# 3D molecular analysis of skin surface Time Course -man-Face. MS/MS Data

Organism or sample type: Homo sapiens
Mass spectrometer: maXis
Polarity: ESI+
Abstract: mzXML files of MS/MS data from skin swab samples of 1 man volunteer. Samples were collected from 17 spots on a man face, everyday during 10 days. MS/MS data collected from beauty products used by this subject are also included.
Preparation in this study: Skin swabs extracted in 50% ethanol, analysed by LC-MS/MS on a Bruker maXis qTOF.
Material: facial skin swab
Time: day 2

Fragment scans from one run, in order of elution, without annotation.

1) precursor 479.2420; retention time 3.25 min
186.0855 = 18 | 253.0882 = 17 | 366.1212 = 21 | 410.7417 = 20 | 457.2672 = 19 | 468.1972 = 24 | 468.7530 = 19 | 476.2383 = 27 | 477.2384 = 16 | 479.2406 = 100

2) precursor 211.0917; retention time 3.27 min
133.0999 = 17 | 149.0600 = 23 | 151.1106 = 16 | 158.0487 = 18 | 165.0480 = 20 | 177.0508 = 19 | 193.1978 = 21 | 209.0780 = 19 | 209.1211 = 14 | 211.0947 = 100

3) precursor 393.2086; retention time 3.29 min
94.9192 = 75 | 177.1176 = 77 | 196.0942 = 75 | 205.1339 = 63 | 227.0766 = 82 | 230.1133 = 100 | 252.1271 = 78 | 263.1481 = 63 | 306.8422 = 70 | 382.1920 = 79

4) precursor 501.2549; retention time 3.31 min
115.0760 = 62 | 173.0724 = 76 | 441.2299 = 86 | 481.7571 = 61 | 487.3254 = 62 | 491.2761 = 59 | 498.2410 = 82 | 498.7669 = 97 | 498.9047 = 60 | 499.1967 = 100

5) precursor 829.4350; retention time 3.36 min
250.1180 = 16 | 559.5607 = 20 | 571.3975 = 18 | 649.1201 = 16 | 679.6939 = 18 | 687.1916 = 19 | 780.9780 = 23 | 787.5941 = 26 | 826.2780 = 20 | 829.4388 = 100

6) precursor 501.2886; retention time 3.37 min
181.0434 = 30 | 201.0611 = 30 | 207.1631 = 28 | 241.1287 = 30 | 250.1432 = 31 | 295.1508 = 31 | 393.2058 = 29 | 470.2374 = 48 | 498.2572 = 34 | 499.1996 = 100

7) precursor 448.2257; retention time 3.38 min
208.1065 = 6 | 218.1064 = 6 | 297.7895 = 8 | 309.1438 = 6 | 315.0932 = 6 | 338.1827 = 6 | 437.2337 = 7 | 437.7280 = 6 | 445.2230 = 7 | 448.2261 = 100

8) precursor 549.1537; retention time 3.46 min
131.0711 = 37 | 402.2635 = 39 | 492.9168 = 40 | 506.2668 = 42 | 514.2493 = 47 | 537.7347 = 41 | 543.6075 = 39 | 546.0418 = 40 | 546.7816 = 42 | 549.1459 = 100

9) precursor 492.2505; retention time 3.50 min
199.8550 = 30 | 305.7935 = 30 | 444.8871 = 31 | 479.8935 = 29 | 481.7653 = 30 | 486.2451 = 30 | 489.2450 = 35 | 489.5907 = 32 | 489.7668 = 36 | 492.2511 = 100

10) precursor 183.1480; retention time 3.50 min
118.9425 = 20 | 139.0126 = 21 | 141.9604 = 57 | 143.9929 = 18 | 145.1016 = 19 | 156.1381 = 96 | 157.1425 = 28 | 159.9688 = 19 | 181.0514 = 23 | 183.1477 = 100

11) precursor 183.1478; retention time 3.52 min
97.9623 = 12 | 120.8449 = 16 | 137.0577 = 15 | 141.9630 = 22 | 143.9650 = 19 | 143.9938 = 14 | 156.1381 = 100 | 157.1443 = 15 | 160.9646 = 14 | 183.1501 = 21

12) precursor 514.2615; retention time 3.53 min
107.0892 = 20 | 211.1726 = 23 | 318.1636 = 24 | 466.0299 = 21 | 486.5654 = 26 | 488.9116 = 21 | 509.3073 = 21 | 509.7746 = 21 | 511.7811 = 21 | 514.2621 = 100

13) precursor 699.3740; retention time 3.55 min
351.2036 = 18 | 393.2015 = 25 | 569.2723 = 22 | 633.3218 = 18 | 634.8484 = 20 | 688.3753 = 34 | 688.8966 = 20 | 691.3398 = 23 | 696.8918 = 38 | 699.3744 = 100

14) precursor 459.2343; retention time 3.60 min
367.2380 = 9 | 405.7994 = 11 | 407.8547 = 10 | 441.7060 = 10 | 442.7146 = 9 | 456.2227 = 9 | 456.5483 = 9 | 457.2182 = 17 | 457.5570 = 49 | 459.2361 = 100

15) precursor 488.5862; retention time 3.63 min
95.8853 = 10 | 261.1271 = 11 | 279.1589 = 10 | 442.7358 = 10 | 471.2776 = 13 | 481.2616 = 10 | 481.2733 = 14 | 481.5863 = 16 | 486.9146 = 30 | 488.5904 = 100

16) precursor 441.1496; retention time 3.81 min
166.0955 = 24 | 265.1589 = 20 | 303.8787 = 20 | 373.9741 = 20 | 427.2203 = 20 | 434.9727 = 21 | 438.2747 = 38 | 438.4914 = 30 | 439.2639 = 28 | 441.1524 = 100

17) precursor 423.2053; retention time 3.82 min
113.0523 = 84 | 205.0884 = 72 | 237.1060 = 72 | 257.1835 = 75 | 267.1469 = 75 | 286.1220 = 62 | 311.0503 = 100 | 367.0782 = 72 | 385.1097 = 66 | 421.2591 = 100

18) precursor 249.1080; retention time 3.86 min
110.0715 = 29 | 151.1058 = 27 | 164.8614 = 31 | 167.1051 = 28 | 182.1000 = 34 | 193.0873 = 40 | 202.0811 = 32 | 217.1111 = 30 | 238.0724 = 29 | 249.1084 = 100

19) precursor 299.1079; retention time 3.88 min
159.1266 = 25 | 163.0750 = 18 | 198.1508 = 20 | 207.0886 = 24 | 211.0620 = 20 | 221.1031 = 20 | 225.0746 = 18 | 239.8848 = 20 | 257.3014 = 18 | 299.1075 = 100

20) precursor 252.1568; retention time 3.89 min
143.0877 = 51 | 168.9214 = 39 | 181.1559 = 39 | 183.9931 = 47 | 195.0977 = 42 | 211.0282 = 46 | 213.0776 = 48 | 225.1254 = 40 | 235.2313 = 49 | 252.1607 = 100

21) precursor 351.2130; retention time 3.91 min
195.1060 = 15 | 211.1293 = 11 | 269.1840 = 12 | 295.0927 = 12 | 313.0650 = 12 | 327.1632 = 11 | 339.4173 = 11 | 349.1524 = 16 | 349.1959 = 56 | 351.2137 = 100

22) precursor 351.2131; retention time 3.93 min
209.1214 = 8 | 247.9759 = 7 | 283.1606 = 9 | 295.2037 = 10 | 296.2700 = 7 | 299.9332 = 9 | 310.1631 = 7 | 349.2007 = 25 | 349.2857 = 8 | 351.2126 = 100

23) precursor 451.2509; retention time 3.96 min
133.1000 = 26 | 139.1112 = 35 | 167.0691 = 27 | 222.1816 = 29 | 265.1307 = 27 | 289.1838 = 32 | 430.2248 = 28 | 433.2644 = 27 | 449.1963 = 29 | 449.2541 = 100

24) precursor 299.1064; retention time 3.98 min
176.0834 = 9 | 185.1097 = 10 | 240.2424 = 11 | 257.2503 = 12 | 264.1529 = 10 | 274.0781 = 9 | 279.1924 = 11 | 284.9787 = 10 | 297.2357 = 9 | 299.1087 = 100

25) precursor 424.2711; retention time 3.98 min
109.9504 = 100 | 124.0848 = 71 | 136.0786 = 70 | 277.0913 = 56 | 293.1130 = 59 | 349.1517 = 86 | 386.1808 = 87 | 395.1103 = 73 | 421.2110 = 60 | 422.2328 = 97

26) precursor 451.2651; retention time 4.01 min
166.1059 = 52 | 228.1356 = 58 | 251.1737 = 58 | 293.2018 = 47 | 293.9726 = 54 | 414.2190 = 58 | 440.7412 = 65 | 449.1603 = 49 | 449.2458 = 82 | 451.2612 = 100

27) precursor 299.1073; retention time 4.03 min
143.9962 = 10 | 168.0637 = 9 | 169.1207 = 11 | 176.9456 = 9 | 244.0956 = 8 | 250.9120 = 8 | 265.1406 = 9 | 279.1368 = 10 | 283.2378 = 9 | 299.1105 = 100

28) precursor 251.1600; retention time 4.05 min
95.0822 = 23 | 114.9522 = 25 | 128.8567 = 22 | 164.9766 = 26 | 167.8857 = 21 | 171.1430 = 30 | 233.1475 = 25 | 249.1181 = 20 | 249.1527 = 53 | 251.1616 = 100

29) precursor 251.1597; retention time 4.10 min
114.9458 = 14 | 131.0916 = 11 | 152.1891 = 13 | 191.9193 = 14 | 205.9131 = 13 | 217.2519 = 12 | 233.1523 = 26 | 234.9535 = 18 | 249.1413 = 29 | 251.1600 = 100

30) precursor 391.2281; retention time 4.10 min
87.9604 = 57 | 153.0891 = 56 | 158.0939 = 54 | 167.0640 = 49 | 261.9642 = 66 | 262.1221 = 60 | 326.2195 = 59 | 343.1714 = 61 | 373.2213 = 100 | 374.2198 = 90

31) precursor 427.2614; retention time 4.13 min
266.1521 = 29 | 301.2197 = 28 | 343.1672 = 29 | 373.2697 = 26 | 389.2999 = 28 | 399.1752 = 30 | 424.3534 = 31 | 425.2631 = 34 | 425.2942 = 48 | 427.2633 = 100

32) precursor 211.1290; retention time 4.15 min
111.0844 = 100 | 123.0493 = 66 | 126.1015 = 64 | 134.0338 = 81 | 177.1678 = 89 | 179.1416 = 79 | 193.1287 = 64 | 195.1448 = 70 | 209.1097 = 70 | 209.1960 = 98

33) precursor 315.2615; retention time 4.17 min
151.0131 = 5 | 176.8425 = 5 | 201.0247 = 5 | 205.9048 = 6 | 212.2003 = 100 | 213.2019 = 21 | 239.2259 = 5 | 267.9689 = 8 | 313.1602 = 13 | 315.2628 = 8

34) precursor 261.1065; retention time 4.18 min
175.9886 = 5 | 177.1576 = 15 | 180.9981 = 19 | 235.0607 = 28 | 261.1088 = 100

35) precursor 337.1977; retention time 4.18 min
107.8818 = 25 | 135.0360 = 17 | 172.0791 = 16 | 204.0412 = 19 | 234.1766 = 20 | 248.1204 = 21 | 261.1438 = 19 | 272.8870 = 16 | 293.1952 = 18 | 337.1960 = 100

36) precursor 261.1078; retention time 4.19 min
91.9528 = 13 | 177.9744 = 11 | 187.1519 = 15 | 191.8561 = 17 | 206.9914 = 11 | 209.2367 = 19 | 227.1668 = 13 | 243.2413 = 13 | 245.1541 = 16 | 261.1098 = 100

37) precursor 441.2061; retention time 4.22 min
162.0422 = 10 | 231.1012 = 10 | 256.8355 = 15 | 346.0941 = 11 | 369.1290 = 11 | 383.1986 = 12 | 397.2774 = 12 | 438.3292 = 14 | 439.1838 = 10 | 441.2097 = 100

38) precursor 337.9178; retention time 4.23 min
136.0043 = 72 | 205.0458 = 64 | 275.1599 = 78 | 279.2091 = 82 | 281.0746 = 82 | 284.3340 = 66 | 293.0483 = 82 | 321.6881 = 64 | 323.8979 = 78 | 335.1846 = 100

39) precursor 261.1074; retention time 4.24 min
109.0653 = 7 | 143.9974 = 8 | 167.0975 = 8 | 180.9418 = 7 | 197.1213 = 9 | 215.0633 = 8 | 229.0906 = 8 | 235.1032 = 9 | 242.0755 = 9 | 261.1101 = 100

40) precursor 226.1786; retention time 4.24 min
111.0699 = 71 | 113.0927 = 58 | 117.0939 = 66 | 144.0583 = 54 | 158.9711 = 53 | 163.1412 = 69 | 182.1620 = 56 | 191.1855 = 100 | 209.1675 = 76 | 224.1381 = 95

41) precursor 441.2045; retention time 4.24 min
280.9480 = 12 | 293.8770 = 13 | 320.9961 = 20 | 382.2604 = 16 | 385.2371 = 15 | 425.1829 = 15 | 429.2349 = 13 | 438.3221 = 13 | 439.1869 = 14 | 441.2055 = 100

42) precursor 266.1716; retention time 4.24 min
97.9683 = 22 | 136.9880 = 19 | 185.0557 = 16 | 201.8607 = 17 | 205.2027 = 25 | 206.1618 = 21 | 207.1403 = 7 | 237.1094 = 26 | 249.1339 = 17 | 266.1683 = 100

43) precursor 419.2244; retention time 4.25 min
147.0454 = 30 | 157.0846 = 34 | 171.1013 = 30 | 181.0516 = 29 | 227.1252 = 51 | 231.1208 = 46 | 245.1402 = 30 | 362.1722 = 40 | 383.2102 = 48 | 401.2143 = 100

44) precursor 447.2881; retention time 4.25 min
155.0706 = 24 | 262.1545 = 22 | 319.1548 = 21 | 337.9288 = 24 | 383.1715 = 25 | 403.1305 = 24 | 425.9918 = 23 | 431.2619 = 27 | 433.2139 = 23 | 447.2855 = 100

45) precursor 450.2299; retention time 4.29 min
107.0484 = 45 | 107.0811 = 46 | 127.0713 = 54 | 228.1937 = 60 | 257.1483 = 45 | 312.0589 = 47 | 405.2430 = 66 | 433.2127 = 100 | 447.3297 = 47 | 450.2298 = 69

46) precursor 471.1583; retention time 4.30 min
107.0811 = 32 | 218.0713 = 37 | 242.0135 = 35 | 243.9618 = 33 | 273.1070 = 39 | 379.1768 = 36 | 385.9659 = 39 | 415.0983 = 33 | 454.2981 = 33 | 471.1632 = 100

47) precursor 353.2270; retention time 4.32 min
98.1003 = 17 | 169.0507 = 15 | 201.0555 = 13 | 212.1050 = 13 | 218.2005 = 13 | 305.1535 = 18 | 325.0667 = 14 | 351.1554 = 14 | 351.2119 = 18 | 353.2295 = 100

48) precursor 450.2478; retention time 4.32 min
228.1365 = 84 | 254.0902 = 75 | 259.0827 = 100 | 293.2152 = 76 | 339.9162 = 76 | 355.2137 = 78 | 387.0692 = 89 | 429.1521 = 75 | 433.0448 = 91 | 433.2626 = 91

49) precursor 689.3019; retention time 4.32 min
102.0523 = 24 | 245.8586 = 22 | 297.1750 = 22 | 317.1882 = 26 | 324.1200 = 22 | 383.0271 = 23 | 385.0435 = 23 | 523.6182 = 23 | 687.3480 = 31 | 689.2992 = 100

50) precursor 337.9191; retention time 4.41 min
115.0760 = 70 | 166.8660 = 73 | 177.0594 = 79 | 208.9343 = 79 | 219.2278 = 100 | 281.9863 = 91 | 300.8749 = 66 | 321.1249 = 86 | 321.1992 = 86 | 337.9213 = 84

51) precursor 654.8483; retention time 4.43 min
119.0487 = 21 | 221.1176 = 19 | 337.9213 = 100 | 338.1086 = 30 | 338.9249 = 29 | 339.9220 = 56 | 510.1924 = 19 | 574.2836 = 31 | 613.8527 = 20 | 653.0146 = 32

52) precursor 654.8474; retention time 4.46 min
255.1221 = 14 | 337.2008 = 21 | 337.9237 = 100 | 338.9244 = 31 | 339.9221 = 58 | 437.1379 = 13 | 482.1675 = 13 | 599.2459 = 15 | 609.5308 = 17 | 626.1926 = 16

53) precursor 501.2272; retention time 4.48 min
227.1244 = 21 | 243.1477 = 20 | 250.2216 = 23 | 393.2331 = 25 | 396.0522 = 32 | 437.2627 = 20 | 445.2983 = 24 | 456.1618 = 29 | 466.2661 = 21 | 501.2297 = 100

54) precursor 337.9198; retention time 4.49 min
117.0700 = 70 | 118.8729 = 67 | 141.0568 = 80 | 181.0620 = 64 | 200.0857 = 90 | 223.0991 = 74 | 257.1068 = 59 | 335.2115 = 100 | 336.1506 = 58 | 336.1834 = 55

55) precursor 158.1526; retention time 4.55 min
83.4355 = 29 | 102.0944 = 21 | 142.7115 = 17 | 158.1526 = 100

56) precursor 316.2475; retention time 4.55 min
159.9812 = 28 | 167.1075 = 27 | 207.9599 = 24 | 209.9565 = 24 | 218.9211 = 29 | 285.1665 = 28 | 288.9770 = 26 | 299.1955 = 24 | 300.7950 = 25 | 316.2464 = 100

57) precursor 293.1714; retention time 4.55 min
123.0404 = 100 | 135.0541 = 71 | 171.0932 = 75 | 202.0130 = 91 | 225.1183 = 68 | 233.9689 = 86 | 235.1232 = 77 | 241.1067 = 73 | 253.0946 = 71 | 272.1502 = 73

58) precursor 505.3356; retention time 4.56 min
120.0781 = 41 | 133.0264 = 46 | 195.1335 = 42 | 250.1846 = 45 | 283.1669 = 44 | 331.0901 = 47 | 389.1860 = 43 | 445.9619 = 54 | 488.3226 = 42 | 505.3333 = 100

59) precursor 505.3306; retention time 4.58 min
277.1438 = 27 | 337.1873 = 26 | 408.1521 = 23 | 427.3185 = 26 | 479.1953 = 28 | 488.2740 = 24 | 503.2498 = 24 | 503.3128 = 31 | 503.6003 = 27 | 505.3315 = 100

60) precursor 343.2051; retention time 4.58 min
135.1142 = 27 | 157.1191 = 27 | 201.1341 = 25 | 245.1595 = 28 | 270.0365 = 28 | 273.1327 = 25 | 289.1867 = 25 | 311.2254 = 26 | 341.2614 = 32 | 343.2094 = 100
